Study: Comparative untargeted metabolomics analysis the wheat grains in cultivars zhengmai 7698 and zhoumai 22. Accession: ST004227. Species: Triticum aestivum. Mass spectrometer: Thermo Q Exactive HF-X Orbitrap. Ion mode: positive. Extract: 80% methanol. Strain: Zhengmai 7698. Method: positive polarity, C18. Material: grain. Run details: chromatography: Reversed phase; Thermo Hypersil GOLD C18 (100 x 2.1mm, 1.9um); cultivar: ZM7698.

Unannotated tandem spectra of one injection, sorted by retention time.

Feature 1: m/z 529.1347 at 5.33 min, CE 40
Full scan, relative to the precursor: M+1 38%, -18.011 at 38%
|m/z (Th)|Height|
|---:|---:|
|295.0601|696|
|307.0601|369|
|321.0753|421|
|349.0699|463|
|361.0702|370|
|391.0807|433|
|409.0915|448|
|427.1023|416|
|511.1227|999|
|529.1270|634|

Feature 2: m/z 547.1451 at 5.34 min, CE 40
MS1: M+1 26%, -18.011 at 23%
|m/z (Th)|Height|
|---:|---:|
|295.0596|958|
|321.0753|713|
|349.0696|787|
|379.0805|854|
|409.0911|606|
|427.1018|891|
|481.1122|614|
|511.1225|999|
|529.1334|715|
|547.1402|596|

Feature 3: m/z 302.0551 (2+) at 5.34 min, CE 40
|m/z (Th)|Height|
|---:|---:|
|70.0658|236|
|98.9758|347|
|159.0917|313|
|214.3073|352|
|221.0282|272|
|257.0387|367|
|266.0438|284|
|272.0440|999|
|272.5458|243|
|302.0566|340|

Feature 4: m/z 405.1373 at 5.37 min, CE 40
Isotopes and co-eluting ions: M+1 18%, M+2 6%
|m/z (Th)|Height|
|---:|---:|
|119.0494|39|
|147.0441|32|
|175.0392|51|
|177.0544|31|
|198.0524|131|
|207.0654|78|
|229.1040|42|
|244.0581|754|
|375.0734|59|
|405.1352|999|

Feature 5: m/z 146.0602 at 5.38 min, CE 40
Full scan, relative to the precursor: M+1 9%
|m/z (Th)|Height|
|---:|---:|
|146.0597|999|

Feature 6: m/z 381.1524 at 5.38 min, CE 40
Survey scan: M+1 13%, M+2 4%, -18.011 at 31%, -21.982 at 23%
|m/z (Th)|Height|
|---:|---:|
|70.0658|6|
|124.0394|8|
|145.0283|5|
|177.0551|10|
|216.1516|40|
|300.9433|8|
|300.9803|9|
|349.0717|9|
|363.1765|6|
|381.1504|999|

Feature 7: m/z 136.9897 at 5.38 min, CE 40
|m/z (Th)|Height|
|---:|---:|
|62.4616|999|
|65.2939|414|
|67.3023|404|
|72.7245|449|
|72.9377|602|
|86.1815|407|
|102.8713|379|
|104.9639|547|

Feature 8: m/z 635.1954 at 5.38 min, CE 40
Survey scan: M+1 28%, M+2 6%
|m/z (Th)|Height|
|---:|---:|
|70.0656|17|
|124.0391|11|
|127.0384|13|
|205.0477|25|
|213.8591|98|
|213.8852|58|
|300.9473|32|
|300.9871|15|
|617.1802|19|
|635.1934|999|

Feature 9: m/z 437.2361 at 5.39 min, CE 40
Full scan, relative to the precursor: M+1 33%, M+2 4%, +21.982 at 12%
|m/z (Th)|Height|
|---:|---:|
|124.0394|9|
|147.0441|29|
|181.0501|7|
|204.1033|10|
|215.0084|12|
|215.0342|21|
|248.0002|13|
|300.9698|9|
|303.0748|9|
|437.2361|999|

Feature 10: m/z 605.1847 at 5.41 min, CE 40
|m/z (Th)|Height|
|---:|---:|
|98.9757|670|
|205.0472|625|
|241.0392|541|
|300.9729|999|
|366.0768|687|
|372.0863|636|
|402.1000|665|
|417.1218|792|
|461.1113|603|
|587.1772|726|

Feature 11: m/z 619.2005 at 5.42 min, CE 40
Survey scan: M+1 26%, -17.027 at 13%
|m/z (Th)|Height|
|---:|---:|
|106.0289|27|
|124.0386|42|
|201.1557|18|
|205.0473|37|
|251.8046|19|
|268.0808|26|
|300.9559|38|
|301.0179|18|
|457.1437|37|
|619.1974|999|

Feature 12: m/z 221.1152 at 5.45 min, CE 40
|m/z (Th)|Height|
|---:|---:|
|58.0659|999|
|74.0606|41|
|105.0702|34|
|130.0653|40|
|133.1010|30|
|148.0758|79|
|160.0756|77|
|161.0600|103|
|175.1114|30|
|176.0707|49|

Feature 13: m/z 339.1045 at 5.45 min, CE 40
|m/z (Th)|Height|
|---:|---:|
|62.9824|24|
|81.0340|32|
|104.9927|189|
|116.9925|21|
|117.0338|52|
|145.0284|175|
|149.0600|28|
|177.0547|414|
|321.0961|55|
|339.1023|999|

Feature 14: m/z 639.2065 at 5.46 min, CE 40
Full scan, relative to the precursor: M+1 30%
|m/z (Th)|Height|
|---:|---:|
|124.0394|39|
|205.0473|562|
|300.9568|58|
|315.0488|68|
|331.0817|303|
|444.1367|58|
|445.1438|46|
|493.1337|75|
|595.2123|73|
|639.2047|999|

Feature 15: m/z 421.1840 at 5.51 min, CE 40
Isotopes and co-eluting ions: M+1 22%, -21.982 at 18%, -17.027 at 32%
|m/z (Th)|Height|
|---:|---:|
|235.0597|28|
|277.0704|24|
|287.0974|23|
|300.9699|13|
|329.1078|29|
|375.1182|12|
|385.1630|33|
|403.1727|179|
|404.1790|10|
|421.1862|999|

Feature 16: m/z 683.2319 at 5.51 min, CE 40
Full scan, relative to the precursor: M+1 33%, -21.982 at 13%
|m/z (Th)|Height|
|---:|---:|
|111.0419|168|
|189.0522|829|
|205.0480|83|
|230.0553|125|
|232.0714|111|
|261.0749|111|
|300.9579|99|
|458.1534|281|
|653.2151|136|
|683.2293|999|

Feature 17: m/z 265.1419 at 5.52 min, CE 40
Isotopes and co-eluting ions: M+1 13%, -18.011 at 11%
|m/z (Th)|Height|
|---:|---:|
|105.0701|29|
|119.0859|30|
|122.0717|33|
|135.0806|33|
|159.0811|23|
|175.0756|25|
|207.1000|33|
|216.8531|33|
|247.1338|39|
|265.1419|999|

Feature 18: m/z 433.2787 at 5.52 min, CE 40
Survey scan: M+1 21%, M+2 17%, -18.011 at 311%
|m/z (Th)|Height|
|---:|---:|
|127.0390|6|
|271.0595|17|
|415.2611|9|
|433.2765|999|

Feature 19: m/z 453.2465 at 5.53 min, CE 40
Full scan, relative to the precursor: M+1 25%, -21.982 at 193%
|m/z (Th)|Height|
|---:|---:|
|107.0496|76|
|214.0876|83|
|232.0368|22|
|291.0483|37|
|313.0348|26|
|317.0288|38|
|379.0813|157|
|407.0760|208|
|435.0704|110|
|453.2444|999|

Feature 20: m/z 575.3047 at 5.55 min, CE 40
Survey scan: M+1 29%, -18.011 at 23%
|m/z (Th)|Height|
|---:|---:|
|63.9201|29|
|91.0547|137|
|119.0494|235|
|147.0441|226|
|175.0392|406|
|207.0654|813|
|208.0690|50|
|395.2408|41|
|413.2520|49|
|575.3052|999|

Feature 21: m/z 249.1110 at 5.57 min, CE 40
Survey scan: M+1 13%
|m/z (Th)|Height|
|---:|---:|
|129.0701|65|
|131.0856|65|
|157.0650|36|
|159.0805|100|
|161.0964|32|
|187.0754|74|
|189.0909|38|
|204.0783|53|
|231.1009|48|
|249.1109|999|

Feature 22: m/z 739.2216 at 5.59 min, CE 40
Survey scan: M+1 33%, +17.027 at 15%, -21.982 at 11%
|m/z (Th)|Height|
|---:|---:|
|159.0420|124|
|175.0392|109|
|189.0537|103|
|205.0487|155|
|207.0661|137|
|215.0688|113|
|300.9650|201|
|695.2305|999|
|696.2372|111|
|739.2207|958|

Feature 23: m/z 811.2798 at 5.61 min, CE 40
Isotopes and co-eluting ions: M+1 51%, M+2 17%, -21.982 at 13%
|m/z (Th)|Height|
|---:|---:|
|130.9211|19|
|177.0531|19|
|213.2270|18|
|280.0776|17|
|300.9493|21|
|811.2771|999|

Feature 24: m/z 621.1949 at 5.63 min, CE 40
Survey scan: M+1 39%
|m/z (Th)|Height|
|---:|---:|
|69.0187|26|
|69.0230|24|
|124.0388|17|
|177.0543|14|
|205.0479|40|
|300.9493|16|
|300.9825|14|
|424.1127|28|
|425.1109|15|
|621.1932|999|

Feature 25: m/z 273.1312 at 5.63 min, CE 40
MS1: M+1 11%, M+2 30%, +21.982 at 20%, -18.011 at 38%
|m/z (Th)|Height|
|---:|---:|
|64.9780|20|
|69.0704|17|
|81.0707|16|
|93.0707|16|
|105.0705|17|
|119.0854|19|
|131.0859|19|
|145.1017|16|
|181.0663|25|
|273.1322|999|

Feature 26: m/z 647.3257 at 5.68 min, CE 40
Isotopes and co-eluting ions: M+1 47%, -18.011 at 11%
|m/z (Th)|Height|
|---:|---:|
|71.9224|32|
|124.0394|40|
|214.7630|35|
|245.0639|56|
|289.0528|174|
|300.9804|47|
|381.2621|155|
|399.2702|112|
|603.3334|136|
|647.3254|999|

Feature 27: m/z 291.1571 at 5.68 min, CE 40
|m/z (Th)|Height|
|---:|---:|
|93.0700|35|
|95.0858|31|
|120.0810|87|
|163.1361|55|
|176.1436|54|
|216.2321|38|
|246.2215|135|
|273.1852|34|
|274.2165|713|
|291.1573|999|

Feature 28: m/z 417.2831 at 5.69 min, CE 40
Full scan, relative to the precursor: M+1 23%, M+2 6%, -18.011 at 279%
|m/z (Th)|Height|
|---:|---:|
|107.0497|18|
|145.0650|20|
|167.0704|282|
|173.0600|40|
|181.0496|145|
|191.0705|37|
|233.0809|19|
|387.1438|32|
|399.1447|14|
|417.2812|999|

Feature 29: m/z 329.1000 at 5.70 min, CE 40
|m/z (Th)|Height|
|---:|---:|
|137.0600|168|
|208.0524|403|
|236.0469|116|
|254.0573|143|
|269.0797|376|
|297.0761|83|
|300.0623|78|
|300.9510|75|
|315.0862|999|
|329.0997|834|

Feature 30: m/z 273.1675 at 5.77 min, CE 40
|m/z (Th)|Height|
|---:|---:|
|81.0704|12|
|91.0547|12|
|95.0859|10|
|105.0697|17|
|119.0855|13|
|131.0853|13|
|143.0853|10|
|145.1011|15|
|255.1730|12|
|273.1671|999|
